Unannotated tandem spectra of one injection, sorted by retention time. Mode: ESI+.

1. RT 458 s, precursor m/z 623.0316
| m/z | rel. int. |
|---|---|
| 269.923 | 5 |
| 289.931 | 9 |
| 311.936 | 5 |
| 329.947 | 6 |
| 331.944 | 16 |
| 351.951 | 9 |
| 373.956 | 6 |
| 393.963 | 28 |
| 413.971 | 17 |
| 415.967 | 16 |
| 455.983 | 22 |
| 457.978 | 7 |
| 475.990 | 28 |
| 477.986 | 42 |
| 540.004 | 100 |
| 541.006 | 9 |
| 558.014 | 36 |
| 623.032 | 77 |

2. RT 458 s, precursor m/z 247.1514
| m/z | rel. int. |
|---|---|
| 70.030 | 3 |
| 83.026 | 4 |
| 98.030 | 4 |
| 103.026 | 2 |
| 107.032 | 11 |
| 120.053 | 5 |
| 124.060 | 100 |
| 125.064 | 5 |
| 148.062 | 38 |
| 154.049 | 3 |
| 165.090 | 7 |
| 247.154 | 2 |

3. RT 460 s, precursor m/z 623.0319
| m/z | rel. int. |
|---|---|
| 125.964 | 4 |
| 289.931 | 6 |
| 290.916 | 5 |
| 331.944 | 12 |
| 351.951 | 10 |
| 353.946 | 6 |
| 393.963 | 23 |
| 395.961 | 4 |
| 413.969 | 15 |
| 415.965 | 14 |
| 455.983 | 20 |
| 457.978 | 7 |
| 475.989 | 22 |
| 477.985 | 41 |
| 540.004 | 100 |
| 541.006 | 9 |
| 558.015 | 32 |
| 623.032 | 83 |

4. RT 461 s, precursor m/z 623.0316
| m/z | rel. int. |
|---|---|
| 289.930 | 8 |
| 331.943 | 14 |
| 333.938 | 6 |
| 351.950 | 9 |
| 353.947 | 5 |
| 373.957 | 6 |
| 393.963 | 28 |
| 395.960 | 6 |
| 413.971 | 19 |
| 415.966 | 17 |
| 455.983 | 23 |
| 457.979 | 7 |
| 475.988 | 26 |
| 477.986 | 42 |
| 540.003 | 100 |
| 541.006 | 8 |
| 558.014 | 35 |
| 623.032 | 79 |

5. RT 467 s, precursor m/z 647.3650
| m/z | rel. int. |
|---|---|
| 240.216 | 4 |
| 495.439 | 4 |
| 507.436 | 6 |
| 608.432 | 3 |
| 645.500 | 6 |
| 647.362 | 100 |

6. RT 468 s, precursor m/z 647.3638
| m/z | rel. int. |
|---|---|
| 109.074 | 3 |
| 495.438 | 8 |
| 507.435 | 8 |
| 508.445 | 3 |
| 608.412 | 4 |
| 644.545 | 3 |
| 645.506 | 3 |
| 647.364 | 100 |

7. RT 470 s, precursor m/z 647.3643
| m/z | rel. int. |
|---|---|
| 109.072 | 7 |
| 495.440 | 9 |
| 507.437 | 9 |
| 608.418 | 13 |
| 644.407 | 5 |
| 645.327 | 6 |
| 645.499 | 6 |
| 645.556 | 5 |
| 647.365 | 100 |

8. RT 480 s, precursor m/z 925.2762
| m/z | rel. int. |
|---|---|
| 223.046 | 15 |
| 225.031 | 9 |
| 281.036 | 11 |
| 284.998 | 12 |
| 299.049 | 33 |
| 300.052 | 9 |
| 341.008 | 9 |
| 355.061 | 100 |
| 356.061 | 35 |
| 357.058 | 23 |
| 358.059 | 8 |
| 359.019 | 38 |
| 371.095 | 38 |
| 372.095 | 16 |
| 373.086 | 15 |
| 429.083 | 39 |
| 430.085 | 10 |
| 431.080 | 10 |

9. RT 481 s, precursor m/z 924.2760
| m/z | rel. int. |
|---|---|
| 223.047 | 20 |
| 239.078 | 9 |
| 281.039 | 9 |
| 284.996 | 18 |
| 299.050 | 27 |
| 300.050 | 9 |
| 341.009 | 12 |
| 355.061 | 100 |
| 356.061 | 39 |
| 357.062 | 20 |
| 359.019 | 39 |
| 360.023 | 14 |
| 371.093 | 34 |
| 372.094 | 17 |
| 373.093 | 11 |
| 429.081 | 31 |
| 430.081 | 15 |
| 431.081 | 10 |

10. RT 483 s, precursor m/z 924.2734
| m/z | rel. int. |
|---|---|
| 223.046 | 16 |
| 225.026 | 7 |
| 281.038 | 10 |
| 284.996 | 13 |
| 299.049 | 35 |
| 300.052 | 10 |
| 341.010 | 11 |
| 355.061 | 100 |
| 356.061 | 33 |
| 357.060 | 17 |
| 359.019 | 43 |
| 360.018 | 12 |
| 371.093 | 39 |
| 372.091 | 16 |
| 373.086 | 12 |
| 429.083 | 35 |
| 430.082 | 9 |
| 445.112 | 13 |

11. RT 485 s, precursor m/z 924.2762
| m/z | rel. int. |
|---|---|
| 223.046 | 18 |
| 225.028 | 9 |
| 284.996 | 19 |
| 299.050 | 41 |
| 300.051 | 11 |
| 341.008 | 11 |
| 355.060 | 100 |
| 356.062 | 40 |
| 357.058 | 23 |
| 359.020 | 40 |
| 360.021 | 14 |
| 371.092 | 42 |
| 372.094 | 14 |
| 373.085 | 12 |
| 429.080 | 32 |
| 430.085 | 13 |
| 431.077 | 12 |
| 445.111 | 10 |

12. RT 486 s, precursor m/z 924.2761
| m/z | rel. int. |
|---|---|
| 223.046 | 25 |
| 225.030 | 11 |
| 284.997 | 21 |
| 297.072 | 14 |
| 299.050 | 42 |
| 301.048 | 11 |
| 341.007 | 11 |
| 355.061 | 100 |
| 356.062 | 39 |
| 357.061 | 30 |
| 359.019 | 57 |
| 360.019 | 22 |
| 371.090 | 38 |
| 372.092 | 12 |
| 373.093 | 12 |
| 429.083 | 40 |
| 430.083 | 15 |
| 445.115 | 13 |

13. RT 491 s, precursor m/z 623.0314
| m/z | rel. int. |
|---|---|
| 287.937 | 6 |
| 289.930 | 7 |
| 290.916 | 5 |
| 291.926 | 5 |
| 331.944 | 12 |
| 351.951 | 8 |
| 353.946 | 5 |
| 393.964 | 25 |
| 413.971 | 14 |
| 415.965 | 14 |
| 455.984 | 23 |
| 457.979 | 5 |
| 475.988 | 24 |
| 477.986 | 37 |
| 540.004 | 100 |
| 541.006 | 9 |
| 558.015 | 30 |
| 623.032 | 79 |

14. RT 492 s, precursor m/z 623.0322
| m/z | rel. int. |
|---|---|
| 269.922 | 5 |
| 287.934 | 5 |
| 289.931 | 9 |
| 290.915 | 5 |
| 311.936 | 5 |
| 331.945 | 14 |
| 351.952 | 8 |
| 393.963 | 22 |
| 413.971 | 16 |
| 415.965 | 15 |
| 455.982 | 21 |
| 457.979 | 8 |
| 475.991 | 21 |
| 477.986 | 36 |
| 540.005 | 100 |
| 541.007 | 9 |
| 558.016 | 37 |
| 623.031 | 70 |

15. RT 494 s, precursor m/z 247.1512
| m/z | rel. int. |
|---|---|
| 83.027 | 6 |
| 103.025 | 2 |
| 107.031 | 5 |
| 120.053 | 2 |
| 124.060 | 100 |
| 125.062 | 7 |
| 148.062 | 37 |
| 165.090 | 12 |
| 189.092 | 4 |

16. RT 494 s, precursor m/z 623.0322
| m/z | rel. int. |
|---|---|
| 289.929 | 6 |
| 291.925 | 6 |
| 311.935 | 5 |
| 331.943 | 15 |
| 351.951 | 10 |
| 373.959 | 6 |
| 393.964 | 23 |
| 395.960 | 5 |
| 413.972 | 13 |
| 415.965 | 16 |
| 455.982 | 20 |
| 457.980 | 6 |
| 475.989 | 25 |
| 477.985 | 41 |
| 540.003 | 100 |
| 541.007 | 8 |
| 558.015 | 33 |
| 623.032 | 80 |

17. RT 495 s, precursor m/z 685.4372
| m/z | rel. int. |
|---|---|
| 685.438 | 100 |

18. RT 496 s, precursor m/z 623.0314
| m/z | rel. int. |
|---|---|
| 289.932 | 6 |
| 311.936 | 5 |
| 329.946 | 5 |
| 331.944 | 10 |
| 351.950 | 10 |
| 353.948 | 6 |
| 371.961 | 5 |
| 393.964 | 24 |
| 413.969 | 15 |
| 415.966 | 15 |
| 455.982 | 22 |
| 457.979 | 6 |
| 475.989 | 21 |
| 477.985 | 37 |
| 540.004 | 100 |
| 541.009 | 11 |
| 558.017 | 33 |
| 623.031 | 90 |

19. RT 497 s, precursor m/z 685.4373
| m/z | rel. int. |
|---|---|
| 685.437 | 100 |

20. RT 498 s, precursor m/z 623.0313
| m/z | rel. int. |
|---|---|
| 289.933 | 8 |
| 291.925 | 5 |
| 329.947 | 5 |
| 331.944 | 16 |
| 333.940 | 5 |
| 351.950 | 8 |
| 353.945 | 5 |
| 393.963 | 24 |
| 413.970 | 12 |
| 415.966 | 19 |
| 455.984 | 19 |
| 457.984 | 6 |
| 475.990 | 20 |
| 477.986 | 41 |
| 540.003 | 100 |
| 541.004 | 9 |
| 558.014 | 31 |
| 623.032 | 78 |

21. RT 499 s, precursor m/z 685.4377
| m/z | rel. int. |
|---|---|
| 685.437 | 100 |

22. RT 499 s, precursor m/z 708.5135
| m/z | rel. int. |
|---|---|
| 383.137 | 2 |
| 439.198 | 21 |
| 440.200 | 4 |
| 495.262 | 93 |
| 496.267 | 34 |
| 497.270 | 7 |
| 551.326 | 100 |
| 552.330 | 42 |
| 553.334 | 10 |
| 607.388 | 85 |
| 608.395 | 38 |
| 609.398 | 8 |
| 663.457 | 55 |
| 664.460 | 31 |
| 665.461 | 6 |
| 687.473 | 2 |

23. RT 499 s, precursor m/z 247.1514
| m/z | rel. int. |
|---|---|
| 98.030 | 5 |
| 107.031 | 6 |
| 120.053 | 3 |
| 124.060 | 100 |
| 125.063 | 4 |
| 148.063 | 25 |
| 165.092 | 11 |
| 189.091 | 2 |

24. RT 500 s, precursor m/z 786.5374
| m/z | rel. int. |
|---|---|
| 105.040 | 20 |
| 122.069 | 25 |
| 123.067 | 3 |
| 124.060 | 100 |
| 125.061 | 9 |
| 439.197 | 5 |
| 440.199 | 3 |
| 495.265 | 45 |
| 496.266 | 12 |
| 497.272 | 4 |
| 549.442 | 3 |
| 551.326 | 57 |
| 552.332 | 18 |
| 607.391 | 43 |
| 608.395 | 22 |
| 663.453 | 32 |
| 664.459 | 15 |
| 665.455 | 6 |

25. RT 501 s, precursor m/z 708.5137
| m/z | rel. int. |
|---|---|
| 383.135 | 3 |
| 439.200 | 16 |
| 440.204 | 4 |
| 495.262 | 81 |
| 496.265 | 26 |
| 497.266 | 6 |
| 551.327 | 100 |
| 552.330 | 39 |
| 553.331 | 6 |
| 607.391 | 73 |
| 608.392 | 42 |
| 609.401 | 7 |
| 663.454 | 46 |
| 664.459 | 29 |
| 665.458 | 7 |

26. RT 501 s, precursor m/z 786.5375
| m/z | rel. int. |
|---|---|
| 105.040 | 14 |
| 106.043 | 2 |
| 122.069 | 15 |
| 124.060 | 100 |
| 125.061 | 6 |
| 439.201 | 7 |
| 495.264 | 43 |
| 496.265 | 11 |
| 497.275 | 3 |
| 551.326 | 56 |
| 552.329 | 22 |
| 553.328 | 3 |
| 607.392 | 49 |
| 608.394 | 21 |
| 609.403 | 2 |
| 663.455 | 28 |
| 664.460 | 20 |

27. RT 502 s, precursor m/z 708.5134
| m/z | rel. int. |
|---|---|
| 439.198 | 19 |
| 440.204 | 3 |
| 495.264 | 93 |
| 496.264 | 28 |
| 497.268 | 5 |
| 551.327 | 100 |
| 552.330 | 39 |
| 553.333 | 9 |
| 607.391 | 87 |
| 608.394 | 38 |
| 609.394 | 5 |
| 663.454 | 50 |
| 664.457 | 28 |
| 665.455 | 6 |

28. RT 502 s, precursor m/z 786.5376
| m/z | rel. int. |
|---|---|
| 105.041 | 12 |
| 122.069 | 16 |
| 124.012 | 3 |
| 124.060 | 100 |
| 125.061 | 6 |
| 439.194 | 7 |
| 495.263 | 34 |
| 496.265 | 9 |
| 551.327 | 54 |
| 552.331 | 18 |
| 553.333 | 4 |
| 607.389 | 49 |
| 608.391 | 23 |
| 609.402 | 6 |
| 663.454 | 31 |
| 664.460 | 22 |
| 665.462 | 3 |

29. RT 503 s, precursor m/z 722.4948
| m/z | rel. int. |
|---|---|
| 439.199 | 3 |
| 495.262 | 14 |
| 496.265 | 5 |
| 551.327 | 14 |
| 552.329 | 6 |
| 607.391 | 11 |
| 608.392 | 5 |
| 663.454 | 7 |
| 664.459 | 4 |
| 685.437 | 100 |
| 686.440 | 37 |
| 687.447 | 3 |

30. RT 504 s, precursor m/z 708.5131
| m/z | rel. int. |
|---|---|
| 383.140 | 2 |
| 439.200 | 25 |
| 440.206 | 3 |
| 495.263 | 99 |
| 496.267 | 37 |
| 497.268 | 6 |
| 551.326 | 100 |
| 552.329 | 39 |
| 553.334 | 8 |
| 607.391 | 96 |
| 608.393 | 42 |
| 609.396 | 7 |
| 663.454 | 52 |
| 664.457 | 31 |
| 665.460 | 7 |

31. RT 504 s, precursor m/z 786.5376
| m/z | rel. int. |
|---|---|
| 105.040 | 13 |
| 122.068 | 15 |
| 123.071 | 3 |
| 124.060 | 100 |
| 125.063 | 7 |
| 439.200 | 6 |
| 495.261 | 37 |
| 496.266 | 11 |
| 497.267 | 4 |
| 551.325 | 52 |
| 552.331 | 22 |
| 553.335 | 4 |
| 607.392 | 43 |
| 608.394 | 21 |
| 609.402 | 5 |
| 663.456 | 28 |
| 664.457 | 14 |
| 665.461 | 4 |

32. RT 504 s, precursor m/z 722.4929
| m/z | rel. int. |
|---|---|
| 439.198 | 3 |
| 495.263 | 16 |
| 496.265 | 5 |
| 551.326 | 16 |
| 552.330 | 6 |
| 607.391 | 13 |
| 608.393 | 7 |
| 663.455 | 6 |
| 664.458 | 4 |
| 685.437 | 100 |
| 686.441 | 38 |
| 687.442 | 2 |

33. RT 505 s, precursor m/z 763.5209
| m/z | rel. int. |
|---|---|
| 101.041 | 100 |
| 102.043 | 8 |
| 102.096 | 18 |
| 495.260 | 32 |
| 496.266 | 8 |
| 551.327 | 36 |
| 552.335 | 8 |
| 553.325 | 7 |
| 607.393 | 21 |
| 608.391 | 12 |
| 663.447 | 10 |
| 664.319 | 6 |
| 664.472 | 6 |

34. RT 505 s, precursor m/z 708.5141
| m/z | rel. int. |
|---|---|
| 439.198 | 18 |
| 440.209 | 5 |
| 495.263 | 100 |
| 496.267 | 34 |
| 497.267 | 5 |
| 551.327 | 91 |
| 552.331 | 40 |
| 553.332 | 7 |
| 607.390 | 78 |
| 608.393 | 34 |
| 609.396 | 7 |
| 663.454 | 54 |
| 664.459 | 31 |
| 665.456 | 6 |
| 687.484 | 2 |

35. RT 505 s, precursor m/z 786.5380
| m/z | rel. int. |
|---|---|
| 105.040 | 11 |
| 122.069 | 12 |
| 123.065 | 3 |
| 124.060 | 100 |
| 125.063 | 8 |
| 439.199 | 7 |
| 440.207 | 3 |
| 495.264 | 40 |
| 496.265 | 13 |
| 497.270 | 4 |
| 551.326 | 47 |
| 552.331 | 21 |
| 553.340 | 4 |
| 607.391 | 47 |
| 608.396 | 17 |
| 609.393 | 4 |
| 663.455 | 31 |
| 664.459 | 18 |

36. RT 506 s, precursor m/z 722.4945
| m/z | rel. int. |
|---|---|
| 439.198 | 4 |
| 495.262 | 17 |
| 496.266 | 5 |
| 551.326 | 17 |
| 552.328 | 6 |
| 607.391 | 14 |
| 608.394 | 7 |
| 663.455 | 8 |
| 664.458 | 4 |
| 685.437 | 100 |
| 686.440 | 35 |
| 687.444 | 2 |

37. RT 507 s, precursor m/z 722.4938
| m/z | rel. int. |
|---|---|
| 439.197 | 2 |
| 495.263 | 14 |
| 496.266 | 5 |
| 551.327 | 15 |
| 552.330 | 5 |
| 607.390 | 10 |
| 608.395 | 4 |
| 663.455 | 6 |
| 664.457 | 3 |
| 685.437 | 100 |
| 686.440 | 36 |
| 687.444 | 2 |

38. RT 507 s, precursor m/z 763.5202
| m/z | rel. int. |
|---|---|
| 101.041 | 100 |
| 102.042 | 6 |
| 102.097 | 19 |
| 184.052 | 6 |
| 439.197 | 5 |
| 495.260 | 20 |
| 496.270 | 9 |
| 551.327 | 26 |
| 552.322 | 16 |
| 607.392 | 23 |
| 608.394 | 10 |
| 663.454 | 9 |
| 664.452 | 9 |

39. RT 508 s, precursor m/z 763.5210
| m/z | rel. int. |
|---|---|
| 101.040 | 100 |
| 102.041 | 4 |
| 102.101 | 7 |
| 439.198 | 4 |
| 495.262 | 14 |
| 496.266 | 5 |
| 551.324 | 12 |
| 552.331 | 8 |
| 607.392 | 13 |
| 608.395 | 6 |
| 663.463 | 4 |
| 664.317 | 3 |
| 664.471 | 5 |

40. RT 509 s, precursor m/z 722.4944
| m/z | rel. int. |
|---|---|
| 439.198 | 3 |
| 495.263 | 12 |
| 496.269 | 4 |
| 551.328 | 11 |
| 552.331 | 4 |
| 607.390 | 9 |
| 608.394 | 4 |
| 663.454 | 4 |
| 664.456 | 2 |
| 685.437 | 100 |
| 686.441 | 36 |
| 687.443 | 3 |

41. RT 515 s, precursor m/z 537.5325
| m/z | rel. int. |
|---|---|
| 105.038 | 2 |
| 256.246 | 3 |
| 281.282 | 15 |
| 282.266 | 100 |
| 283.269 | 25 |
| 284.278 | 5 |
| 299.293 | 13 |
| 300.298 | 4 |
| 311.285 | 3 |

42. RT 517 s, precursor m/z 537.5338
| m/z | rel. int. |
|---|---|
| 256.251 | 3 |
| 281.282 | 13 |
| 282.266 | 100 |
| 283.269 | 20 |
| 299.294 | 11 |
| 300.296 | 3 |

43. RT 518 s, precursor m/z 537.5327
| m/z | rel. int. |
|---|---|
| 281.283 | 18 |
| 282.266 | 100 |
| 283.270 | 23 |
| 284.275 | 2 |
| 299.292 | 12 |
| 311.281 | 2 |

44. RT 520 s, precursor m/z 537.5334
| m/z | rel. int. |
|---|---|
| 281.282 | 20 |
| 282.267 | 100 |
| 283.269 | 25 |
| 284.273 | 3 |
| 299.294 | 17 |
| 300.297 | 4 |
| 310.299 | 2 |

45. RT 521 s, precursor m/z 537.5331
| m/z | rel. int. |
|---|---|
| 256.250 | 3 |
| 281.282 | 16 |
| 282.266 | 100 |
| 283.270 | 25 |
| 284.278 | 3 |
| 299.293 | 17 |
| 300.298 | 3 |

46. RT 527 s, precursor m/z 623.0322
| m/z | rel. int. |
|---|---|
| 269.923 | 7 |
| 274.917 | 6 |
| 291.924 | 5 |
| 331.942 | 12 |
| 351.952 | 10 |
| 353.947 | 8 |
| 373.954 | 6 |
| 393.963 | 29 |
| 413.969 | 9 |
| 415.967 | 17 |
| 455.982 | 20 |
| 457.979 | 12 |
| 475.989 | 19 |
| 477.986 | 33 |
| 540.003 | 100 |
| 541.001 | 5 |
| 558.016 | 27 |
| 623.032 | 67 |

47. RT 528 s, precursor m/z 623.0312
| m/z | rel. int. |
|---|---|
| 125.964 | 6 |
| 245.926 | 5 |
| 269.924 | 5 |
| 287.932 | 6 |
| 289.932 | 8 |
| 331.940 | 10 |
| 351.951 | 9 |
| 393.962 | 25 |
| 413.972 | 18 |
| 415.963 | 11 |
| 455.981 | 19 |
| 457.978 | 8 |
| 475.989 | 26 |
| 477.984 | 45 |
| 540.003 | 100 |
| 541.008 | 9 |
| 558.013 | 40 |
| 623.033 | 77 |

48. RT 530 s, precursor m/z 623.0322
| m/z | rel. int. |
|---|---|
| 245.923 | 6 |
| 289.932 | 5 |
| 311.939 | 6 |
| 331.945 | 12 |
| 333.937 | 5 |
| 351.948 | 9 |
| 353.946 | 5 |
| 393.963 | 21 |
| 413.974 | 13 |
| 415.967 | 12 |
| 455.982 | 16 |
| 457.977 | 6 |
| 475.990 | 25 |
| 477.983 | 29 |
| 540.003 | 100 |
| 541.002 | 6 |
| 558.016 | 32 |
| 623.032 | 72 |

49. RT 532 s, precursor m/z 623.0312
| m/z | rel. int. |
|---|---|
| 269.925 | 6 |
| 289.929 | 10 |
| 290.913 | 6 |
| 291.927 | 7 |
| 329.947 | 6 |
| 331.946 | 13 |
| 351.949 | 8 |
| 393.962 | 26 |
| 413.969 | 12 |
| 415.967 | 15 |
| 455.985 | 20 |
| 457.978 | 8 |
| 475.989 | 25 |
| 477.984 | 46 |
| 540.005 | 100 |
| 541.001 | 8 |
| 558.017 | 31 |
| 623.032 | 77 |

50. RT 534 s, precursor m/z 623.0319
| m/z | rel. int. |
|---|---|
| 125.962 | 5 |
| 287.933 | 5 |
| 289.933 | 7 |
| 291.929 | 5 |
| 329.949 | 5 |
| 331.947 | 12 |
| 349.954 | 6 |
| 351.951 | 10 |
| 393.962 | 20 |
| 413.967 | 17 |
| 415.965 | 12 |
| 455.983 | 29 |
| 475.989 | 21 |
| 477.985 | 29 |
| 540.004 | 100 |
| 541.002 | 6 |
| 558.017 | 25 |
| 623.031 | 80 |

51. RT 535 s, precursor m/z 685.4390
| m/z | rel. int. |
|---|---|
| 225.024 | 1 |
| 239.079 | 1 |
| 299.050 | 1 |
| 355.061 | 3 |
| 359.019 | 5 |
| 429.082 | 1 |
| 685.437 | 100 |

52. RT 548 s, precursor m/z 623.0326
| m/z | rel. int. |
|---|---|
| 125.965 | 6 |
| 289.930 | 12 |
| 290.917 | 6 |
| 331.945 | 16 |
| 351.951 | 11 |
| 353.946 | 7 |
| 393.963 | 28 |
| 395.960 | 6 |
| 413.972 | 17 |
| 415.967 | 13 |
| 455.984 | 25 |
| 457.976 | 7 |
| 475.990 | 29 |
| 477.985 | 46 |
| 540.003 | 100 |
| 541.008 | 9 |
| 558.017 | 43 |
| 623.031 | 85 |

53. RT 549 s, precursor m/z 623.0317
| m/z | rel. int. |
|---|---|
| 204.956 | 5 |
| 269.923 | 5 |
| 289.930 | 8 |
| 331.943 | 16 |
| 351.952 | 14 |
| 353.946 | 8 |
| 393.963 | 21 |
| 395.959 | 5 |
| 413.971 | 16 |
| 415.967 | 14 |
| 455.982 | 19 |
| 457.980 | 8 |
| 475.989 | 25 |
| 477.985 | 44 |
| 540.004 | 100 |
| 541.006 | 9 |
| 558.015 | 37 |
| 623.032 | 82 |

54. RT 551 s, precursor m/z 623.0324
| m/z | rel. int. |
|---|---|
| 287.934 | 5 |
| 289.930 | 9 |
| 291.926 | 7 |
| 311.935 | 5 |
| 331.943 | 14 |
| 351.952 | 9 |
| 353.945 | 7 |
| 393.963 | 26 |
| 413.969 | 17 |
| 415.965 | 17 |
| 455.982 | 17 |
| 457.978 | 9 |
| 475.990 | 27 |
| 477.984 | 38 |
| 540.004 | 100 |
| 541.007 | 9 |
| 558.015 | 36 |
| 623.031 | 74 |

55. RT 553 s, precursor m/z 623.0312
| m/z | rel. int. |
|---|---|
| 247.916 | 5 |
| 289.930 | 8 |
| 290.916 | 4 |
| 309.941 | 5 |
| 311.936 | 6 |
| 331.945 | 12 |
| 351.952 | 11 |
| 393.964 | 26 |
| 413.971 | 14 |
| 415.965 | 16 |
| 455.983 | 18 |
| 457.976 | 6 |
| 475.989 | 24 |
| 477.984 | 36 |
| 540.004 | 100 |
| 541.008 | 9 |
| 558.016 | 32 |
| 623.032 | 68 |

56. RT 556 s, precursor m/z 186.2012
| m/z | rel. int. |
|---|---|
| 74.062 | 20 |
| 142.133 | 5 |
| 162.969 | 7 |
| 164.968 | 4 |
| 186.200 | 100 |

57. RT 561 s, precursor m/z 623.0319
| m/z | rel. int. |
|---|---|
| 125.964 | 5 |
| 289.930 | 8 |
| 291.926 | 5 |
| 331.943 | 14 |
| 333.940 | 5 |
| 351.951 | 8 |
| 353.946 | 6 |
| 393.963 | 29 |
| 413.971 | 16 |
| 415.966 | 16 |
| 455.982 | 22 |
| 457.977 | 7 |
| 475.990 | 24 |
| 477.986 | 38 |
| 540.004 | 100 |
| 541.006 | 11 |
| 558.016 | 33 |
| 623.032 | 75 |

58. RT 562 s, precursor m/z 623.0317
| m/z | rel. int. |
|---|---|
| 269.924 | 6 |
| 289.930 | 8 |
| 331.943 | 14 |
| 333.938 | 5 |
| 351.951 | 10 |
| 353.947 | 6 |
| 373.956 | 5 |
| 393.964 | 24 |
| 413.970 | 18 |
| 415.967 | 16 |
| 455.982 | 23 |
| 457.979 | 6 |
| 475.990 | 23 |
| 477.985 | 40 |
| 540.004 | 100 |
| 541.007 | 10 |
| 558.015 | 33 |
| 623.032 | 82 |

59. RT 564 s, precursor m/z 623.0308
| m/z | rel. int. |
|---|---|
| 125.964 | 5 |
| 269.923 | 5 |
| 289.931 | 7 |
| 331.944 | 11 |
| 333.938 | 5 |
| 351.950 | 9 |
| 353.948 | 5 |
| 393.963 | 26 |
| 413.970 | 16 |
| 415.966 | 14 |
| 455.984 | 20 |
| 457.978 | 6 |
| 475.989 | 23 |
| 477.984 | 33 |
| 540.004 | 100 |
| 541.005 | 9 |
| 558.015 | 29 |
| 623.032 | 75 |

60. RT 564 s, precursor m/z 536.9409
| m/z | rel. int. |
|---|---|
| 70.030 | 33 |
| 84.048 | 10 |
| 115.058 | 10 |
| 120.052 | 17 |
| 129.074 | 25 |
| 136.051 | 21 |
| 166.063 | 9 |
| 169.111 | 28 |
| 197.107 | 11 |
| 226.139 | 23 |
| 233.113 | 7 |
| 240.119 | 15 |
| 245.110 | 11 |
| 263.125 | 100 |
| 264.126 | 10 |
| 326.161 | 13 |
| 371.167 | 8 |
| 389.177 | 26 |

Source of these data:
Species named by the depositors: Skin microbe isolates
MS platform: impact HD
Material: culture extract of skin isolate
Extract: SPE HLB, 100% MeOH elution
Setting: human skin isolate
Medium: TSB
Study: Human Skin Microbiome Isolates
